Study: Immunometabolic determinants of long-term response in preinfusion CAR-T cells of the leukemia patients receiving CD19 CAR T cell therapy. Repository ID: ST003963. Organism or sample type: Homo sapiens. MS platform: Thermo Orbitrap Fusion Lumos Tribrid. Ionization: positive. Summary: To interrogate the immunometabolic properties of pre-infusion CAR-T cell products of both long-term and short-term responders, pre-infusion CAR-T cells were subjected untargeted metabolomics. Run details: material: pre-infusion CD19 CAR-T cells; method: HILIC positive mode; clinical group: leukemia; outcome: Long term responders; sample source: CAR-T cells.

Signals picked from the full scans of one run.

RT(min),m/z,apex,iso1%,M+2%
4.41,796.5823,1.9e5,43,-
4.41,625.5191,1.6e5,-,-
4.41,111.0803,1.5e5,-,-
4.44,100.0756,5.3e5,-,-
4.45,146.1176,1.5e6,9,-
4.45,118.0862,5.9e5,-,-
4.45,131.1622,5.1e5,-,-
4.45,770.5648,4.6e5,44,-
4.45,764.5218,3.5e5,41,-
4.45,154.9773,1.9e5,-,-
4.45,100.1120,1.1e5,-,-
4.46,139.9878,8.1e5,-,-
4.46,142.1590,7.9e5,7,-
4.46,113.1072,6.3e5,-,-
4.46,214.2528,6.1e5,15,-
4.46,256.2999,5.5e5,17,-
4.46,139.1229,5.4e5,-,-
4.46,740.5221,5.2e5,50,-
4.46,702.5425,1.7e5,-,-
4.46,678.5067,1.6e5,-,-
4.46,202.0006,1.6e5,-,-
4.46,664.5274,1.4e5,-,-
4.46,283.1750,1.4e5,-,-
4.46,344.2280,1.2e5,-,-
4.46,476.3061,1.1e5,-,-
4.46,197.0006,1.1e5,-,-
4.46,388.2541,1.0e5,-,-
4.47,178.2859,3.8e5,-,-
4.47,180.9817,1.1e5,-,-
4.47,788.5443,1.1e5,-,-
4.48,744.5531,9.6e5,45,-
4.48,237.1135,2.6e5,-,-
4.48,184.0024,2.5e5,-,-
4.48,201.9758,1.7e5,-,-
4.48,300.2019,1.3e5,-,-
4.49,742.5370,4.6e5,45,-
4.49,202.2053,2.0e5,-,-
4.49,202.2259,1.7e5,-,-
4.49,603.5348,1.7e5,42,-
4.50,83.0603,7.4e5,-,-
4.50,124.0868,6.2e5,-,-
4.50,85.0760,4.5e5,-,-
4.51,113.1072,6.4e5,-,-
4.52,718.5375,4.3e5,39,-
4.52,200.2010,3.4e5,-,-
4.52,114.0661,3.1e5,-,-
4.52,716.5222,2.1e5,59,-
4.52,202.2276,2.0e5,-,-
4.52,87.0440,1.8e5,-,-
4.52,157.1335,1.7e5,-,-
4.52,184.2060,1.7e5,-,-
4.52,274.2741,1.6e5,-,-
4.53,403.4258,4.5e5,27,-
4.53,200.2373,3.3e5,13,-
4.55,85.0759,2.9e5,-,-
4.56,268.1041,6.1e5,-,-
4.56,230.2479,1.4e5,-,-
4.56,443.2334,1.1e5,-,-
4.56,83.0603,7.4e5,-,-
4.56,224.1758,1.5e5,-,-
4.58,678.4699,2.9e5,38,-
4.58,422.2916,1.8e5,36,-
4.58,690.4701,1.3e5,-,-
4.60,664.4551,1.7e5,36,-
4.60,676.4543,1.5e5,49,-
4.61,650.4391,1.4e6,38,9
4.61,239.1292,1.4e6,15,-
4.62,157.1699,1.4e5,-,-
4.62,156.1495,1.4e5,-,-
4.63,636.4234,4.3e5,32,8
4.64,277.1911,2.9e5,26,-
4.65,97.0759,1.4e6,-,-
4.65,131.1623,8.7e5,-,-
4.65,218.2114,5.1e5,13,-
4.65,147.1128,4.1e5,-,-
4.65,403.4259,2.5e5,-,-
4.65,189.1234,1.3e5,-,-
4.65,138.0427,1.1e5,-,-
4.65,179.0354,1.1e5,-,-
4.66,223.0979,6.2e5,11,-
4.66,115.0865,4.0e5,-,-
4.66,622.4076,1.9e5,37,-
4.67,329.3165,1.4e5,-,-
4.70,706.5899,4.8e5,27,-
4.70,785.6527,1.7e5,49,-
4.70,426.3578,1.7e5,-,-
4.70,608.3915,1.2e5,38,-
4.71,343.2956,2.4e5,23,-
4.71,195.0990,2.3e5,-,-
4.71,216.0277,1.9e5,-,-
4.71,677.5537,1.3e5,44,-
4.71,594.3767,3.9e5,31,-
4.71,306.0053,1.1e5,-,-
4.72,400.3423,6.6e5,28,-
4.72,115.0865,4.6e5,9,-
4.72,225.1135,4.5e5,-,-
4.72,731.6054,3.7e5,52,-
4.72,717.5900,2.9e5,33,-
4.72,240.2323,2.7e5,-,-
4.72,729.5897,2.6e5,40,-
4.72,159.0277,2.2e5,-,-
4.72,175.0012,1.4e5,-,-
4.73,701.5591,8.8e5,46,-
4.73,83.0603,7.2e5,-,-
4.73,184.0734,7.0e5,-,-
4.73,78.1746,4.6e5,-,-
4.73,725.5565,4.0e5,40,-
4.73,580.3609,4.0e5,34,-
4.73,78.1760,2.5e5,-,-
4.73,78.2860,1.6e5,-,-
4.73,761.6278,1.5e5,42,-
4.73,371.2645,1.5e5,50,-
4.74,301.2851,4.5e5,19,-
4.74,689.5590,3.8e5,42,-
4.74,178.2833,2.3e5,-,-
4.75,675.5435,1.2e6,39,-
4.76,115.1228,2.9e5,-,-
4.78,81.0446,3.2e5,-,-
4.78,269.1396,1.5e5,-,-
4.78,101.0709,4.8e5,-,-
4.78,196.1808,1.6e5,-,-
4.79,422.1956,2.3e5,-,-
4.79,466.3293,1.5e5,-,-
4.79,438.2980,1.3e5,-,-
4.81,142.1339,6.8e5,8,9
4.81,115.0865,4.3e5,-,-
4.82,87.0916,3.8e5,-,-
4.82,480.3450,1.1e5,-,-
4.83,131.1178,5.5e5,-,-
4.83,111.0916,4.7e5,-,-
4.83,367.0941,1.4e5,-,-
4.85,88.1120,1.7e5,-,-
4.86,115.1229,3.8e5,-,-
4.87,522.3555,5.1e5,30,-
4.88,152.0473,2.3e5,-,-
4.88,178.2852,1.4e5,-,-
4.89,125.1073,4.3e5,11,-
4.89,520.3395,2.1e5,38,-
4.89,178.1227,2.1e5,-,-
4.90,115.0865,5.1e5,-,-
4.91,653.5503,2.2e5,49,-
4.91,136.0950,2.0e5,-,-
4.91,651.5346,1.7e5,47,-
4.92,438.2981,1.1e5,-,-
4.93,625.5191,8.5e5,46,-
4.93,482.3606,1.5e5,-,-
4.93,130.1590,1.5e6,-,-
4.93,599.5035,2.3e5,42,-
4.93,395.1956,1.9e5,-,-
4.93,157.1335,1.6e5,-,-
4.93,655.5654,1.4e5,53,-
4.93,341.3051,1.3e5,-,-
4.94,81.0446,3.2e5,-,-
4.95,111.0916,6.2e5,8,-
4.95,788.5427,2.1e5,49,-
4.95,146.1652,1.3e5,-,-
4.96,603.5346,4.3e5,41,-
4.96,146.1540,3.6e5,-,-
4.96,605.5495,2.2e5,38,-
4.96,182.1653,2.1e5,-,-
4.96,601.5188,2.1e5,46,-
4.96,245.2225,1.6e5,-,-
4.96,324.1837,1.6e5,-,-
4.97,790.5583,4.0e5,46,16
4.97,210.1601,2.1e5,-,-
4.97,482.3240,1.9e5,25,-
4.97,762.5274,1.7e5,-,-
4.97,102.0913,1.1e5,-,-
4.97,575.5032,1.1e5,-,-
4.97,577.5189,1.1e5,-,-
4.98,202.0003,1.2e5,-,-
4.99,694.4651,1.1e5,-,-
5.01,236.1759,1.2e5,-,-
5.01,178.2840,1.7e5,-,-
5.02,454.2930,1.5e5,27,-
5.03,125.1073,4.9e5,-,-
5.03,666.4338,4.5e5,43,10
5.03,392.2464,2.9e5,-,-
5.04,101.1073,4.0e5,-,-
5.04,196.1445,1.8e5,-,-
5.04,267.2068,1.6e5,-,-
5.04,113.0457,1.2e5,-,-
5.06,83.0603,7.1e5,-,-
5.06,131.1178,6.8e5,-,-
5.06,165.0509,2.1e5,-,-
5.06,159.9700,1.5e5,-,-
5.07,158.1539,1.6e6,9,-
5.07,129.1022,5.7e5,-,-
5.07,262.1914,1.6e5,-,-
5.07,166.0862,1.2e5,-,-
5.08,128.1182,6.1e5,-,-
5.08,115.0865,5.6e5,-,-
5.08,96.0443,2.4e5,-,-
5.08,99.0916,2.1e5,-,-
5.09,100.1120,2.0e5,-,-
5.09,140.0018,1.5e6,-,-
5.09,158.0124,4.6e5,-,-
5.09,359.1246,3.5e5,16,-
5.09,367.2126,2.2e5,32,-
5.09,435.1795,1.9e5,-,-
